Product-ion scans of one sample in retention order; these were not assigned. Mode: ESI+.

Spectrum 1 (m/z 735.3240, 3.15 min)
671.2707, 0.250; 639.2449, 0.748; 627.2813, 0.136; 621.2314, 0.087; 612.2552, 0.096; 597.2332, 0.516; 595.2516, 0.094; 583.2206, 0.172; 579.2201, 0.151; 565.2066, 0.101; 563.2284, 0.079; 553.2443, 0.177; 552.2339, 0.574; 551.2261, 0.708; 550.2166, 0.131; 537.2108, 0.322; 536.2026, 1.000; 520.2092, 0.176; 508.2431, 0.132; 508.2083, 0.141; 505.1849, 0.110; 479.2052, 0.127; 476.2165, 0.071; 458.1692, 0.251; 418.1730, 0.086; 311.1380, 0.098; 287.1389, 0.169; 253.1316, 0.102

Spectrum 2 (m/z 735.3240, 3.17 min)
671.2728, 0.140; 640.2481, 0.117; 639.2439, 1.000; 612.2554, 0.215; 611.2452, 0.116; 597.2328, 0.482; 595.2526, 0.202; 583.2198, 0.109; 580.2292, 0.106; 579.2224, 0.095; 569.2373, 0.092; 553.2430, 0.198; 552.2341, 0.601; 551.2256, 0.524; 550.2188, 0.146; 537.2131, 0.276; 536.2018, 0.838; 520.2059, 0.264; 508.2076, 0.120; 476.2132, 0.095; 476.1824, 0.146; 462.2014, 0.098; 458.1686, 0.285; 446.1669, 0.092; 430.1728, 0.100; 301.1522, 0.106; 297.1598, 0.256; 287.1381, 0.239

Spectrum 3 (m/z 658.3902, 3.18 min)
658.3829, 1.000; 641.2142, 0.006; 626.2162, 0.005; 617.2241, 0.006; 608.2200, 0.005; 587.2846, 0.028; 586.2778, 0.010; 577.2744, 0.005; 509.2383, 0.007; 479.3343, 0.042; 461.3254, 0.117; 444.3133, 0.005; 443.3137, 0.014; 440.2483, 0.007; 404.1913, 0.008; 335.2589, 0.053; 270.2818, 0.015; 261.2191, 0.010; 223.1677, 0.006; 201.1114, 0.089; 199.0971, 0.015; 163.1498, 0.006; 109.0997, 0.006; 79.0531, 0.005; 71.0828, 0.006; 70.0628, 0.007; 57.0318, 0.007

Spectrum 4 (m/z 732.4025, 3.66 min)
732.4012, 0.289; 344.2983, 0.051; 341.0180, 0.065; 270.2792, 1.000; 88.0753, 0.265; 70.0644, 0.041

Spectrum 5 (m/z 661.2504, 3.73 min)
661.2514, 1.000; 633.2569, 0.047; 630.2273, 0.046; 629.2250, 0.888; 574.2419, 0.183; 543.2260, 0.038

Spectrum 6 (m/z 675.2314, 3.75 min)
675.2308, 0.233; 644.2068, 0.078; 643.2034, 1.000; 583.1804, 0.112

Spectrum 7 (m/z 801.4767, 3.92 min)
801.4766, 1.000; 703.3979, 0.015; 551.2816, 0.047; 523.2512, 0.020; 519.2937, 0.013; 492.2637, 0.023; 491.2609, 0.244; 333.2030, 0.052; 297.1611, 0.010; 91.0376, 0.011; 43.0177, 0.011

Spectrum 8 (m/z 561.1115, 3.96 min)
561.1109, 1.000; 544.5989, 0.076; 543.0960, 0.165; 490.1947, 0.342; 449.8553, 0.037; 340.1426, 0.360; 330.1439, 0.166; 289.1479, 0.156; 212.2158, 0.047; 212.0802, 0.067; 210.0269, 0.109; 209.1348, 0.045; 207.0925, 0.035; 207.0305, 0.380; 204.1541, 0.181; 109.0638, 0.242; 81.0672, 0.136

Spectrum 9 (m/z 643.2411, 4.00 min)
626.2089, 0.352; 594.1864, 1.000; 584.2274, 0.625; 583.2160, 0.941; 580.2039, 0.258; 556.2294, 0.426; 551.1862, 0.399; 550.1962, 0.251; 548.1800, 0.499; 523.2022, 0.268; 522.2021, 0.262; 507.2063, 0.327; 506.1614, 0.257; 496.2091, 0.559; 479.2065, 0.300; 469.2237, 0.307; 463.1848, 0.255; 462.1802, 0.310; 459.1772, 0.274; 452.1954, 0.310; 450.2219, 0.256; 442.2107, 0.274; 439.2107, 0.302; 435.1882, 0.290; 427.1880, 0.342; 406.1911, 0.415; 397.2076, 0.332; 250.1457, 0.422

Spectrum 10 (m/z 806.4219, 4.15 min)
806.4207, 0.630; 344.2990, 0.044; 271.2816, 0.046; 270.2792, 1.000; 88.0753, 0.209

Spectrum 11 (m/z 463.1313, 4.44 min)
355.0704, 0.233; 341.0176, 0.043; 297.0823, 0.046; 282.0511, 0.043; 281.0515, 1.000; 266.9993, 0.121; 223.0638, 0.675; 207.0324, 0.251; 149.0448, 0.192; 73.0465, 0.139

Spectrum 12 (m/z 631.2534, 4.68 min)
587.2622, 0.051; 581.2172, 0.213; 572.2347, 0.058; 555.2348, 0.082; 538.2314, 0.103; 537.2258, 1.000; 533.2510, 0.068; 511.2425, 0.042; 508.1833, 0.046; 282.0505, 0.065; 281.0520, 0.071

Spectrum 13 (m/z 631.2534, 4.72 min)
581.2143, 0.144; 572.2410, 0.061; 537.2263, 1.000; 527.2398, 0.073; 522.2032, 0.074; 509.2305, 0.054; 508.1848, 0.056; 500.2151, 0.058; 356.0698, 0.217; 355.0696, 0.274; 342.0158, 0.097; 341.0162, 0.072; 283.0467, 0.064; 282.0512, 0.642; 281.0510, 0.730; 267.9995, 0.109; 266.9993, 0.286; 245.1540, 0.059; 224.0635, 0.197; 223.0642, 0.263; 208.0331, 0.143; 207.0318, 0.231; 180.1472, 0.067; 147.0670, 0.053; 76.0454, 0.053; 74.0502, 0.114; 73.0463, 0.687; 45.0143, 0.075

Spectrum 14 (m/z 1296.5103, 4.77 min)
1296.5078, 1.000; 660.2497, 0.280; 659.2467, 0.260; 658.2617, 0.012

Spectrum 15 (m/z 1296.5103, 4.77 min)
1296.5079, 0.405; 660.2515, 1.000; 659.2482, 0.893

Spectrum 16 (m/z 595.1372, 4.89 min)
554.2563, 0.061; 521.3562, 0.069; 505.0804, 0.053; 489.0568, 0.093; 422.7312, 0.054; 410.2025, 0.054; 395.1817, 0.047; 371.0990, 0.181; 356.0674, 0.047; 355.0691, 0.962; 298.0804, 0.103; 297.0811, 0.769; 281.0505, 1.000; 266.9988, 0.067; 265.0196, 0.043; 223.0641, 0.189

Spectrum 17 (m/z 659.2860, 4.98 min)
659.2938, 1.000; 655.7308, 0.010; 642.3165, 0.015; 640.1511, 0.012; 637.2985, 0.070; 628.2798, 0.026; 627.5174, 0.010; 627.2806, 0.222; 609.2706, 0.016; 595.2548, 0.028; 583.2817, 0.032; 563.2260, 0.026; 561.2418, 0.019; 547.4014, 0.023; 430.1767, 0.013; 341.6630, 0.045; 337.7959, 0.022; 287.0517, 0.010; 224.0615, 0.018; 57.0696, 0.023

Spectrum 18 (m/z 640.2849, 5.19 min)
567.2518, 0.045; 566.2484, 1.000; 565.2432, 0.102; 522.2584, 0.118; 504.2481, 0.138; 481.2542, 0.088; 480.2480, 0.052; 466.2316, 0.203; 465.2279, 0.044

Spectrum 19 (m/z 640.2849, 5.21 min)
640.2835, 0.060; 581.2703, 0.042; 566.2480, 1.000; 565.2445, 0.096; 538.2537, 0.083; 522.2579, 0.100; 504.2462, 0.104; 481.2559, 0.099; 480.2486, 0.077; 466.2321, 0.173; 465.2300, 0.044

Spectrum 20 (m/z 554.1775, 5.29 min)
371.1014, 0.337; 356.0711, 0.064; 355.0699, 1.000; 297.0825, 0.061; 281.0513, 0.172; 266.9988, 0.116; 223.0637, 0.365; 73.0462, 0.071

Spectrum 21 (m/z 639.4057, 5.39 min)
621.2698, 0.155; 595.2906, 0.084; 593.2755, 0.108; 580.2653, 0.082; 579.2598, 0.459; 562.2557, 0.099; 561.2494, 0.316; 553.2758, 0.121; 552.2727, 1.000; 551.2646, 0.221; 537.2491, 0.302; 536.2736, 0.118; 535.2700, 0.865; 523.2336, 0.106; 508.2821, 0.225; 507.2750, 0.430; 504.2493, 0.083; 503.2439, 0.528; 492.2152, 0.129; 491.2070, 0.066; 475.2475, 0.069; 466.2352, 0.172; 465.2282, 0.497; 451.2125, 0.264; 422.2455, 0.164; 421.2379, 0.290; 420.2303, 0.131; 407.2226, 0.119

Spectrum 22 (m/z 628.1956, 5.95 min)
445.1205, 0.104; 429.0895, 0.206; 372.1027, 0.049; 371.1019, 0.725; 356.0704, 0.073; 355.0714, 1.000; 341.0182, 0.156; 297.0824, 0.111; 281.0512, 0.194; 266.9984, 0.078; 223.0639, 0.347; 73.0464, 0.078

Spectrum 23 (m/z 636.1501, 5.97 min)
636.1492, 1.000; 634.1245, 0.022; 632.6983, 0.021; 621.2625, 0.080; 593.5054, 0.029; 577.3944, 0.020; 545.2499, 0.020; 358.1120, 0.005; 358.0620, 0.025; 347.3904, 0.018; 347.0112, 0.012; 309.2780, 0.010; 285.0567, 0.034; 81.0176, 0.103; 59.0477, 0.063

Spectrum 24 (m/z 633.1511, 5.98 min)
633.1521, 1.000; 631.4103, 0.013; 629.0761, 0.013; 487.4294, 0.011; 377.1927, 0.012; 360.0707, 0.016; 359.0709, 0.012; 358.0610, 0.013; 350.2223, 0.019; 345.0107, 0.016; 343.0164, 0.025; 326.9792, 0.012; 283.0533, 0.011; 269.9980, 0.018; 269.0131, 0.029; 268.9945, 0.051; 266.9999, 0.043; 227.0623, 0.023; 224.0669, 0.018; 209.0326, 0.053; 149.0939, 0.018; 123.1144, 0.032; 119.0819, 0.019; 76.0453, 0.021; 75.0475, 0.048; 74.0485, 0.097; 73.0466, 0.126; 67.0531, 0.028

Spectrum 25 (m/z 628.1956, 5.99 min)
445.1207, 0.096; 429.0896, 0.218; 371.1021, 0.636; 356.0718, 0.048; 355.0709, 1.000; 341.0184, 0.127; 297.0829, 0.106; 281.0520, 0.125; 266.9997, 0.057; 223.0635, 0.292; 73.0462, 0.045

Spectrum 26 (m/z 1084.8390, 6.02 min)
1084.8413, 0.175; 922.7876, 0.042; 586.4584, 0.048; 585.4541, 1.000; 567.4437, 0.067; 338.3431, 0.125; 335.2577, 0.118; 307.2272, 0.052

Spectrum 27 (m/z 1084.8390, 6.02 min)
729.4948, 0.047; 586.4553, 0.048; 585.4527, 1.000; 567.4429, 0.183; 338.3426, 0.318; 337.2741, 0.055; 335.2586, 0.213; 309.2439, 0.048; 307.2270, 0.234; 259.2068, 0.063; 231.1736, 0.077

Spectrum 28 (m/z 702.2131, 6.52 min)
684.5341, 0.044; 503.1043, 0.046; 445.1196, 0.305; 430.0909, 0.055; 429.0888, 0.723; 415.0387, 0.054; 372.0998, 0.089; 371.1010, 1.000; 356.0725, 0.115; 355.0706, 0.639; 342.0216, 0.046; 341.0196, 0.143; 297.0822, 0.141; 281.0515, 0.143; 267.0003, 0.052; 224.0671, 0.079; 223.0637, 0.276; 149.0452, 0.130

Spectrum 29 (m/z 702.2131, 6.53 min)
356.0688, 0.064; 355.0700, 0.735; 342.0159, 0.087; 341.0178, 0.655; 324.9917, 0.094; 282.0491, 0.059; 281.0513, 0.738; 268.0035, 0.057; 266.9995, 0.666; 265.0202, 0.072; 223.0652, 0.331; 207.0339, 0.362; 149.0436, 0.059; 147.0654, 0.112; 74.0458, 0.063; 73.0467, 1.000

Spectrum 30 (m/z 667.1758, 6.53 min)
649.4418, 0.104; 639.4666, 0.094; 400.9803, 0.130; 375.1425, 0.083; 355.0711, 0.190; 341.7861, 0.063; 341.0200, 0.688; 338.9784, 0.057; 324.9862, 0.285; 322.9980, 0.098; 322.6709, 0.041; 313.1798, 0.098; 288.3570, 0.048; 281.0511, 0.264; 267.0009, 0.418; 221.0841, 0.414; 207.0304, 0.579; 186.2207, 0.403; 163.1096, 0.151; 147.1005, 0.052; 147.0654, 0.541; 102.0671, 0.293; 73.0869, 0.057; 73.0464, 1.000; 44.0489, 0.304

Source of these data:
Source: Thapsia garganica
Preparation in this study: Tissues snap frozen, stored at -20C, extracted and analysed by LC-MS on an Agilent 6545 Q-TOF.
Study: Thapsia Chemical Defense
Keywords: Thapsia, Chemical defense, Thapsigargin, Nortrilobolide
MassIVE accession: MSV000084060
